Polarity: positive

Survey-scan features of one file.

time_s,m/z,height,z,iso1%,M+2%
287,802.236,5.3e1,-,-,-
288,552.805,2.7e1,-,-,-
288,378.238,2.5e1,-,-,-
288,111.018,3.0e1,-,-,-
288,227.165,1.7e1,-,-,-
289,128.953,4.3e1,-,-,-
289,574.289,2.7e1,-,-,-
291,800.210,5.0e1,-,-,-
291,678.095,3.1e1,-,-,-
291,1601.422,5.8e1,-,-,-
291,165.058,2.0e1,-,-,-
292,147.045,6.6e1,-,-,-
292,1572.435,6.1e1,-,-,-
292,1624.326,2.9e1,-,-,-
292,1481.386,3.8e1,-,-,-
292,763.175,2.8e1,-,-,-
293,1263.322,7.1e1,-,-,-
293,177.056,6.5e1,-,-,-
293,1565.359,5.5e1,-,-,-
293,914.103,1.4e1,-,-,-
293,1595.350,6.3e1,-,-,-
293,1594.304,5.8e1,-,-,-
293,495.148,5.0e1,-,-,-
293,797.664,4.6e1,2,68,-
293,729.514,3.3e1,2,53,-
293,1567.348,2.7e1,-,-,-
293,875.006,2.1e1,-,-,-
294,793.191,6.4e1,-,-,-
294,809.167,4.3e1,-,-,-
294,771.624,4.1e1,-,-,-
294,1566.318,3.5e1,-,-,-
294,785.186,3.3e1,-,-,-
294,827.143,3.0e1,-,-,-
294,783.667,1.9e1,-,-,-
294,770.197,6.4e1,-,-,-
294,875.220,3.1e1,-,-,-
294,414.072,2.0e1,-,-,-
295,827.130,2.9e1,-,-,-
295,401.182,4.6e1,-,-,-
296,141.961,4.0e1,-,-,-
